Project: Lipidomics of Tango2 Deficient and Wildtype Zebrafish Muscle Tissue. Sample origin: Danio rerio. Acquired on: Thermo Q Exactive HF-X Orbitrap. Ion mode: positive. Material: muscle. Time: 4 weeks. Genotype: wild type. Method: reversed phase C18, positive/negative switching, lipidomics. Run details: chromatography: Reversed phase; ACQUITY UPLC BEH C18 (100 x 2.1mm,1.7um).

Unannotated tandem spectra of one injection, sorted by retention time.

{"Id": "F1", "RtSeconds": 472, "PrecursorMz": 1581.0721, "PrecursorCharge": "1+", "data": [[125.000, 4], [184.074, 100], [185.077, 6], [198.089, 2], [778.542, 2], [779.540, 1], [802.545, 1], [803.543, 2]]}

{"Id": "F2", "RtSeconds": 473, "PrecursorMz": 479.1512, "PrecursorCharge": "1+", "data": [[97.011, 100], [479.152, 8]]}

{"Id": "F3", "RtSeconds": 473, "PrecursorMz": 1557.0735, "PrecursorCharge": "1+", "data": [[125.000, 3], [184.074, 100], [185.077, 6], [198.089, 2], [778.538, 3], [779.542, 3]]}

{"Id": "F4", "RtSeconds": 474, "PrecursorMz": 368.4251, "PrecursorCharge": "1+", "data": [[60.081, 1], [344.977, 1], [353.211, 1], [368.426, 100]]}

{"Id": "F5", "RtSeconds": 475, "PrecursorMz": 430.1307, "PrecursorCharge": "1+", "data": [[97.011, 100], [430.132, 6]]}

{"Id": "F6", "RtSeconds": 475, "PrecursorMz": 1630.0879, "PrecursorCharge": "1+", "data": [[125.000, 4], [184.074, 100], [198.089, 2], [778.540, 2], [852.557, 2]]}

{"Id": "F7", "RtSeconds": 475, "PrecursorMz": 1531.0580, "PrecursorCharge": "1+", "data": [[125.000, 3], [184.074, 100], [185.077, 7], [198.089, 2], [752.524, 2], [753.530, 2], [778.541, 2], [779.541, 2]]}

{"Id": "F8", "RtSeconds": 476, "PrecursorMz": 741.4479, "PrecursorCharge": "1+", "data": [[60.081, 2], [60.926, 1], [67.055, 3], [69.070, 1], [79.055, 3], [81.071, 3], [86.097, 6], [91.055, 1], [93.070, 4], [95.086, 3], [105.070, 1], [107.086, 2], [109.102, 2], [119.086, 1], [121.101, 3], [125.000, 3], [131.086, 1], [135.117, 2], [146.982, 62], [184.074, 100], [185.077, 12], [463.223, 2], [595.472, 8], [617.455, 31], [741.450, 1]]}

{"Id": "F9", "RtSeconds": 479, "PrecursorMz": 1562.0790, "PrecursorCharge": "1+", "data": [[109.102, 3], [119.086, 3], [121.101, 8], [131.008, 7], [135.117, 5], [146.982, 4], [184.074, 41], [185.076, 3], [186.077, 3], [198.090, 16], [261.221, 3], [285.240, 5], [325.272, 5], [447.249, 24], [500.313, 15], [506.322, 13], [595.473, 85], [596.477, 4], [600.481, 4], [601.481, 82], [602.485, 2], [618.460, 3], [710.517, 3], [724.470, 2], [725.475, 40], [783.548, 5], [784.547, 100], [800.518, 3]]}

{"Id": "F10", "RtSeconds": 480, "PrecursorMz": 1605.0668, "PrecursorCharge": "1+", "data": [[125.000, 5], [163.015, 1], [184.074, 100], [185.077, 6], [198.089, 8], [441.238, 1], [500.315, 16], [501.317, 4], [524.312, 3], [550.331, 2], [595.474, 2], [617.452, 1], [741.440, 1], [752.527, 1], [800.510, 2]]}

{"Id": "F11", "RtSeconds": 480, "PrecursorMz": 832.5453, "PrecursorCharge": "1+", "data": [[60.082, 2], [86.097, 8], [104.107, 1], [125.000, 3], [184.074, 100], [185.077, 2], [186.078, 2], [355.071, 1]]}

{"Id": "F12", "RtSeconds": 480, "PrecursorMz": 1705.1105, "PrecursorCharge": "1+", "data": [[125.000, 5], [146.982, 1], [184.074, 100], [185.077, 5], [198.089, 2], [500.313, 1], [617.454, 1], [852.558, 2], [853.557, 2]]}

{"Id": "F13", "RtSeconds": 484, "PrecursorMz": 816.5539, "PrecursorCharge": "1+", "data": [[60.081, 1], [60.923, 1], [71.073, 1], [86.097, 14], [125.000, 3], [146.982, 2], [162.956, 12], [184.074, 100], [301.684, 1], [692.470, 2], [757.426, 3]]}

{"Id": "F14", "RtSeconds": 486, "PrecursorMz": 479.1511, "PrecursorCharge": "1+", "data": [[97.011, 100], [479.153, 7]]}

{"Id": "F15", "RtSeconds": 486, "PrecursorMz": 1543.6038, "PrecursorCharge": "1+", "data": [[107.050, 14], [133.065, 4], [135.081, 100], [136.084, 10], [161.059, 5], [184.074, 28], [211.112, 12], [251.143, 48], [252.147, 11], [255.102, 41], [256.105, 8], [295.133, 73], [296.137, 18], [345.186, 9], [415.155, 3], [509.197, 7], [510.197, 4], [549.228, 14], [550.228, 7], [625.261, 4], [626.260, 3], [784.546, 4], [880.367, 4], [1134.461, 5], [1348.525, 4], [1388.538, 5], [1438.599, 5], [1482.590, 84]]}

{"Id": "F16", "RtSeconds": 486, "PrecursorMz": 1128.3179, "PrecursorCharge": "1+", "data": [[86.097, 3], [91.058, 38], [149.045, 24], [167.056, 53], [184.074, 3], [221.085, 27], [225.043, 51], [227.022, 7], [239.095, 78], [267.000, 3], [268.977, 4], [281.051, 12], [285.010, 35], [295.105, 5], [299.062, 100], [324.988, 4], [341.017, 9], [342.999, 4], [344.977, 16], [355.070, 84], [359.029, 88], [373.079, 5], [393.088, 2], [400.986, 4], [415.038, 17], [418.996, 15], [429.089, 26], [489.056, 3]]}

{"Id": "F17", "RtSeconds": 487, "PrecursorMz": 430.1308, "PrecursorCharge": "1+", "data": [[97.011, 100], [165.092, 2], [430.132, 5]]}

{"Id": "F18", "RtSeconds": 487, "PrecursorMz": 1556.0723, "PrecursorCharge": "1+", "data": [[125.000, 3], [184.074, 100], [198.089, 1], [778.538, 6]]}

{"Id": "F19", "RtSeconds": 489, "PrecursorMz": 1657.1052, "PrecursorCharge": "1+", "data": [[125.000, 4], [184.074, 100], [185.077, 5], [198.089, 1], [828.555, 3], [829.558, 2]]}

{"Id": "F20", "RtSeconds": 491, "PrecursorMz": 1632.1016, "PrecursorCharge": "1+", "data": [[125.000, 3], [184.074, 100], [198.089, 2], [804.555, 3], [828.557, 3]]}

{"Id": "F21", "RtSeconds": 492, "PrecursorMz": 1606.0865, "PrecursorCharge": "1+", "data": [[125.000, 5], [184.074, 100], [198.089, 2], [778.541, 3], [828.553, 2]]}

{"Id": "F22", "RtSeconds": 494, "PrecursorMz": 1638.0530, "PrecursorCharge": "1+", "data": [[125.000, 5], [184.074, 100], [185.077, 3], [198.090, 1], [500.312, 1], [621.489, 2], [627.495, 2], [645.489, 1], [651.497, 4], [810.565, 1], [828.552, 4], [834.564, 1]]}

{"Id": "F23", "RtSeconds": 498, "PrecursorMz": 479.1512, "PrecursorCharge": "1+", "data": [[97.011, 100], [301.690, 1], [479.152, 7]]}

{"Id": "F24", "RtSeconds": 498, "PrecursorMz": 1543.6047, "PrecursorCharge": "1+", "data": [[107.050, 12], [121.029, 5], [133.065, 5], [135.081, 100], [136.084, 10], [161.060, 6], [184.074, 28], [211.112, 11], [251.143, 48], [252.146, 10], [255.102, 41], [256.105, 8], [295.133, 67], [296.137, 17], [301.636, 4], [345.188, 9], [509.198, 5], [549.229, 14], [550.233, 7], [625.261, 3], [804.327, 3], [879.359, 3], [1094.414, 3], [1134.445, 4], [1348.509, 4], [1388.536, 4], [1438.586, 5], [1482.590, 85]]}

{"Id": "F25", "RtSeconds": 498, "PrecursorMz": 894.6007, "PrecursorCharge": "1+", "data": [[86.097, 8], [104.108, 1], [125.000, 3], [184.074, 100]]}

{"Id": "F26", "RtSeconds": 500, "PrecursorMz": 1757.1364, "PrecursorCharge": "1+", "data": [[125.000, 5], [184.074, 100], [185.077, 5], [198.089, 2], [878.570, 2], [879.572, 1]]}

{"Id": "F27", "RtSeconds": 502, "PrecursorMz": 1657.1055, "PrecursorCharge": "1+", "data": [[125.000, 4], [184.074, 100], [185.077, 5], [198.089, 2], [778.537, 1], [779.546, 1], [878.566, 1], [879.576, 1]]}

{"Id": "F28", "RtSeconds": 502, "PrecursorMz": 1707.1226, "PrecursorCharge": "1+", "data": [[125.000, 4], [184.074, 100], [185.077, 5], [198.090, 2], [828.560, 1], [878.577, 1], [879.574, 1]]}

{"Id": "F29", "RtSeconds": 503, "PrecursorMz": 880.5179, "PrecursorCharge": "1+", "data": [[86.097, 11], [87.100, 1], [125.000, 5], [184.074, 100], [185.077, 16], [186.078, 4]]}

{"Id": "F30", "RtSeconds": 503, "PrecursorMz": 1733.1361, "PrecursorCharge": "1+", "data": [[125.000, 5], [184.074, 100], [185.077, 5], [198.089, 2], [550.328, 1], [854.572, 1], [878.572, 1], [879.574, 1]]}

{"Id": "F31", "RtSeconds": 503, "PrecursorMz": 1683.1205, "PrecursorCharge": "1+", "data": [[125.000, 4], [184.074, 100], [185.077, 6], [198.090, 2], [879.572, 1]]}

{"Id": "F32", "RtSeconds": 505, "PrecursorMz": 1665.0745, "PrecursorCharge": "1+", "data": [[125.000, 5], [184.074, 100], [185.077, 5], [301.680, 1], [878.576, 2], [879.575, 2]]}

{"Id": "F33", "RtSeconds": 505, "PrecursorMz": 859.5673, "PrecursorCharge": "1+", "data": [[60.081, 1], [86.097, 7], [125.000, 3], [184.074, 100], [185.077, 11], [712.059, 1]]}

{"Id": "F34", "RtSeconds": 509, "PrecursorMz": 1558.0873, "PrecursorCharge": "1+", "data": [[125.000, 3], [184.074, 100], [198.089, 2], [754.537, 3], [804.556, 3]]}

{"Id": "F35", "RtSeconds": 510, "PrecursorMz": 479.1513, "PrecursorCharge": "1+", "data": [[97.011, 100], [367.111, 1], [423.174, 1], [479.152, 7]]}

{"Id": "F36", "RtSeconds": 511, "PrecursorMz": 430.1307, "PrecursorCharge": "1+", "data": [[97.011, 100], [165.091, 5], [184.074, 4], [215.940, 2], [430.131, 6]]}

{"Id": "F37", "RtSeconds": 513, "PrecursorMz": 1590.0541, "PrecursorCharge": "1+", "data": [[125.000, 3], [184.074, 100], [754.539, 4], [804.554, 2]]}

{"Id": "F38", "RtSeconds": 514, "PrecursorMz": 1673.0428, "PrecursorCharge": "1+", "data": [[117.070, 9], [119.086, 10], [121.102, 5], [129.070, 5], [131.086, 12], [133.101, 6], [141.070, 2], [143.086, 4], [145.102, 8], [147.117, 3], [155.086, 2], [157.102, 4], [159.117, 5], [161.132, 3], [169.101, 2], [171.117, 3], [173.133, 2], [183.117, 2], [184.074, 4], [185.132, 2], [201.164, 3], [301.700, 2], [354.278, 5], [385.276, 7], [386.277, 1], [695.504, 100], [696.508, 78], [712.340, 2]]}

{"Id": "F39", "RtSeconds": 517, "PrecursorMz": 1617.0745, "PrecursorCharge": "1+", "data": [[125.000, 4], [184.074, 100], [185.077, 6], [780.560, 3], [781.560, 3]]}

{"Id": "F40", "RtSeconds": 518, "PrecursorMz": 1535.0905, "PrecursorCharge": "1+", "data": [[125.000, 3], [184.074, 100], [185.077, 6], [198.089, 2], [754.540, 2], [755.541, 2], [780.555, 2], [781.559, 2]]}

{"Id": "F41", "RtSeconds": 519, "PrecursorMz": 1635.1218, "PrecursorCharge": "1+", "data": [[125.000, 4], [184.074, 100], [185.077, 5], [198.090, 1], [780.556, 1], [781.562, 1], [854.571, 1]]}

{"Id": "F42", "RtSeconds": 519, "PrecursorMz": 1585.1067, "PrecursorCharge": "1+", "data": [[125.000, 4], [184.074, 100], [185.077, 6], [198.090, 1], [215.029, 2], [780.557, 2], [781.558, 2], [804.557, 2], [805.561, 2]]}

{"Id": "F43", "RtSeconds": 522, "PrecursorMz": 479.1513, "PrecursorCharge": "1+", "data": [[97.011, 100], [215.587, 1], [215.623, 1], [479.152, 7]]}

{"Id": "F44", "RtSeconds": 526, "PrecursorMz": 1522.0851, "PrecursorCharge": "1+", "data": [[125.000, 3], [184.074, 100], [198.089, 2], [742.541, 3], [780.557, 3]]}

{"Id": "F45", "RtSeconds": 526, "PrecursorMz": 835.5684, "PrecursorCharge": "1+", "data": [[60.081, 2], [67.055, 1], [79.055, 1], [86.097, 8], [91.055, 1], [93.070, 1], [120.966, 1], [125.000, 3], [164.009, 1], [184.074, 100], [185.077, 12], [694.489, 3], [695.499, 3]]}

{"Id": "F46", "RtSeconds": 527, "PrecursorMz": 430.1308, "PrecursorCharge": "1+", "data": [[57.071, 2], [71.086, 2], [85.102, 1], [97.011, 100], [149.097, 2], [163.112, 3], [165.091, 17], [166.094, 2], [175.112, 1], [177.092, 2], [191.107, 2], [205.123, 3], [219.138, 1], [430.132, 6]]}

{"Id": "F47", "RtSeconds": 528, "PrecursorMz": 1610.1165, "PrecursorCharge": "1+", "data": [[125.000, 4], [184.074, 100], [185.077, 2], [198.089, 2], [780.555, 2], [830.567, 2]]}

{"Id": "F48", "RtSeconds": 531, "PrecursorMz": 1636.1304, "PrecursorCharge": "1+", "data": [[125.000, 4], [184.074, 100], [185.077, 4], [198.089, 2], [806.568, 2], [830.573, 2]]}

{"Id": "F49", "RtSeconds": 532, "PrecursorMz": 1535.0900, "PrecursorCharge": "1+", "data": [[125.000, 4], [184.074, 100], [185.077, 6], [198.089, 2], [754.538, 2], [755.543, 1], [780.552, 1], [781.558, 2]]}

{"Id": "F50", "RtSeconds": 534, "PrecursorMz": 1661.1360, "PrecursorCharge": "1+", "data": [[125.000, 4], [184.074, 100], [185.077, 5], [198.090, 1], [830.568, 3], [831.573, 3]]}

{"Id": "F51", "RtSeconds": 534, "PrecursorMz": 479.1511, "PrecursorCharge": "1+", "data": [[97.011, 100], [215.597, 3], [479.152, 8]]}
